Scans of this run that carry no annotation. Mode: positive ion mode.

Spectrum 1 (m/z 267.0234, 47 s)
strong (>30%): 98.9742
medium (5-30%): 104.1008 110.9790 116.9877 122.0764 124.9915 130.0097 131.0004 142.9995 154.9998 158.9990 161.0129 171.0086 178.0168 179.0184 221.0338 221.0576 239.0531 239.0954
weak (<5%): 100.9803 117.0552 127.0426 160.0061 173.0110

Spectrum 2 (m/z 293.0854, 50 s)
strong (>30%): 171.0410 202.0600
medium (5-30%): 85.0276 98.9767 111.0209 120.0275 125.0161 129.0307 132.0301 141.0294 147.0291 148.0358 156.0338 169.0432 184.0472 193.0551 203.0165 203.0659 221.0347
weak (<5%): 84.1045 104.1018 110.0133 150.0371 153.0282 155.0262 161.0209 163.0475 165.0369 175.0487 180.0372 200.0647 228.1584

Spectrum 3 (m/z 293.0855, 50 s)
strong (>30%): 202.0634
medium (5-30%): 68.9851 73.0248 98.9721 104.1094 110.9785 111.0188 111.0379 119.0170 120.0264 128.0212 129.0320 132.0231 141.0327 147.0348 156.0386 158.9970 162.0337 163.0489 165.0422 167.0473 169.0451 171.0401 171.0766 184.0515 193.0533 194.0660 201.0550 203.0563 219.0952 221.0306 239.0493
weak (<5%): 126.0208 142.0233 148.0450 277.0616

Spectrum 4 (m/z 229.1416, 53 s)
strong (>30%): 70.0643 142.0849
medium (5-30%): 58.0647 60.0804 98.9733 114.0557 114.0882 124.0757 143.0891 149.0630
weak (<5%): 159.0859 167.0745 177.0278

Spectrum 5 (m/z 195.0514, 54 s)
strong (>30%): 77.0376 91.0538 121.0648
medium (5-30%): 67.0557 79.0541 81.0310 81.0691 92.0574 93.0704 95.0488 103.0536 105.0677 109.0642 122.0783 131.0433 149.0603 150.0658
weak (<5%): 53.0377 78.0457 91.0820 124.0366 132.0577 133.0600 150.0935

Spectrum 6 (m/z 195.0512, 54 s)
strong (>30%): 77.0387 91.0562 121.0642
medium (5-30%): 79.0514 81.0687 93.0697 95.0499 103.0541 105.0501 105.0712 109.0633 122.0697 131.0593 133.0635 149.0554
weak (<5%): 78.0437 81.0337 92.0560 94.0729 107.0540 135.0791 137.0571

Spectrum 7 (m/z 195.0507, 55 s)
strong (>30%): 91.0548 93.0701 121.0640
medium (5-30%): 65.0388 77.0397 79.0540 81.0322 81.0694 95.0469 103.0562 105.0683 106.0704 108.0563 122.0685 135.0817 149.0616
weak (<5%): 83.0443 177.0511

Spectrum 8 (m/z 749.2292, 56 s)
strong (>30%): 195.0648 213.0757
medium (5-30%): 149.0599 177.0552 196.0657 214.0770 375.1288
weak (<5%): 163.0589 167.0699 179.0720 197.0746 357.1178

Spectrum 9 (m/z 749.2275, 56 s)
strong (>30%): 195.0654 213.0769
medium (5-30%): 149.0592 167.0684 177.0570 196.0686 214.0776 339.1077
weak (<5%): 215.0845 375.1303

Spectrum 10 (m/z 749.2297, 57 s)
strong (>30%): 195.0644 213.0748
medium (5-30%): 149.0572 167.0693 177.0547 196.0673 197.0822 214.0800 215.0927
weak (<5%): 179.0731 339.1015 357.1112 375.1204

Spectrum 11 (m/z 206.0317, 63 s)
strong (>30%): 160.0390 178.0514
medium (5-30%): 79.0480 105.0331 123.0243 132.0445 150.0538 161.0424 164.1186 179.0477 188.0652
weak (<5%): 132.0831

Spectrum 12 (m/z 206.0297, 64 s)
strong (>30%): 160.0387 178.0507
medium (5-30%): 105.0332 123.0243 132.0473 150.0565 161.0424 179.0506
weak (<5%): 106.0504 133.0344

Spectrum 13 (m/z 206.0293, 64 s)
strong (>30%): 160.0394 178.0486
medium (5-30%): 98.9740 105.0336 132.0439 146.0672 161.0440 161.0887 179.0500

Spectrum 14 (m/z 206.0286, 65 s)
strong (>30%): 160.0404 178.0496
medium (5-30%): 95.0081 132.0446 161.0519 162.0607
weak (<5%): 100.0389 134.0907

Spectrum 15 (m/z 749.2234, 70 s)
strong (>30%): 195.0654 213.0759
medium (5-30%): 145.0532 149.0601 163.0571 167.0823 177.0558 196.0625 213.1824 214.0810 357.1442 358.1001 375.1336 458.3214
weak (<5%): 149.1115 215.0842 375.1903 568.9907

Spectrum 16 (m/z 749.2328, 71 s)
strong (>30%): 195.0656 213.0761
medium (5-30%): 149.0620 167.0662 177.0597 196.0653 214.0802 339.1071 357.1213
weak (<5%): 85.0249 163.0618 197.0720 215.0871 358.1333 749.2315

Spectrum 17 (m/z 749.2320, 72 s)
strong (>30%): 195.0646 213.0751
medium (5-30%): 149.0607 167.0708 177.0532 196.0662 214.0728 357.1070
weak (<5%): 163.0590 197.0732 325.1235 375.1260

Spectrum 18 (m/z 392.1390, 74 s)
strong (>30%): 149.0594 177.0542 195.0686
medium (5-30%): 85.0267 121.0672 127.0373 145.0471 150.0587 159.0470 167.0709 178.0578 196.0671 311.0411
weak (<5%): 97.0277 168.0682 179.0623 195.1335 203.0078 213.0729 263.2049

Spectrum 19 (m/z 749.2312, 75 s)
strong (>30%): 195.0645 213.0755
medium (5-30%): 149.0589 167.0698 177.0544 196.0685 214.0796
weak (<5%): 163.0627 357.1203 375.1254

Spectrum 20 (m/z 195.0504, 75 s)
strong (>30%): 77.0378 91.0545 93.0699 121.0645
medium (5-30%): 79.0548 81.0329 81.0679 95.0530 103.0556 105.0433 122.0680 149.0598
weak (<5%): 92.0625 94.0799 105.0695 107.0478

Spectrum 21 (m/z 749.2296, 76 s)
strong (>30%): 195.0651 213.0748
medium (5-30%): 149.0592 167.0692 177.0557 196.0686 214.0800
weak (<5%): 357.1207 375.1288

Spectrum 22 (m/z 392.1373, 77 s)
strong (>30%): 149.0592 177.0552 195.0678
medium (5-30%): 85.0286 121.0653 122.1027 133.0625 150.0670 159.0430 159.1337 167.0730 178.0505 179.0701 179.0979 195.1165 196.0678 213.0736 293.0205
weak (<5%): 105.0691 123.0927 279.0474

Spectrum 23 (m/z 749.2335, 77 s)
strong (>30%): 195.0654 213.0755
medium (5-30%): 149.0611 167.0672 177.0523 196.0705 214.0791
weak (<5%): 325.1077 339.1052 357.1167 375.1218

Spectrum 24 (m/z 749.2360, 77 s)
strong (>30%): 195.0653 213.0756
medium (5-30%): 149.0594 167.0705 177.0551 196.0656 214.0827 357.1140
weak (<5%): 375.1308

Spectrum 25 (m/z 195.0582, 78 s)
strong (>30%): 77.0386 91.0544 93.0708 103.0549 121.0649
medium (5-30%): 81.0334 81.0682 95.0436 105.0430 105.0742 122.0698 131.0466 149.0583
weak (<5%): 79.0548 92.0586 93.0305 102.0465 132.1090 159.0418

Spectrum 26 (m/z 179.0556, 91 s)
strong (>30%): 79.0542 105.0701 161.0611
medium (5-30%): 71.0118 77.0379 81.0685 90.0467 91.0504 93.0737 95.0470 103.0531 109.0299 115.0535 118.0422 133.0664 134.0697 135.0806 138.0271 138.0571 146.0337 151.0378 163.0361

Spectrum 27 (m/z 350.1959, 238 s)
strong (>30%): 109.1014 153.1274
medium (5-30%): 69.0752 85.0280 95.0834 97.0258 107.0870 107.1088 110.1253 127.0425 135.1156 145.0476 149.0940 154.1340 171.1254
weak (<5%): 61.0268

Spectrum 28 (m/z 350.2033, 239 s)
strong (>30%): 109.1027 153.1262
medium (5-30%): 61.9597 67.0564 85.0314 85.0581 91.0384 110.1039 111.1088 127.0383 133.1042 135.1173 145.0517 153.1746 154.1294

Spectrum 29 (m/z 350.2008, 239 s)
strong (>30%): 109.1006 153.1277
medium (5-30%): 67.0525 85.0268 95.0867 110.1076 127.0409 135.1191 145.0523 154.1304
weak (<5%): 111.1151 205.1756

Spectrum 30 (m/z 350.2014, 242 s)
strong (>30%): 109.1008 153.1260
medium (5-30%): 67.0525 85.0339 91.0334 107.0857 110.1069 127.0347 135.1131 145.0463 154.1288
weak (<5%): 77.0401 81.0304 92.0492 97.0285 189.1430

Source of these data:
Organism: Eremophila phyllopoda
MS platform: micrOTOF-Q II
Material: leaf extract
Phylogenetic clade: h11
Setting: eremean
Data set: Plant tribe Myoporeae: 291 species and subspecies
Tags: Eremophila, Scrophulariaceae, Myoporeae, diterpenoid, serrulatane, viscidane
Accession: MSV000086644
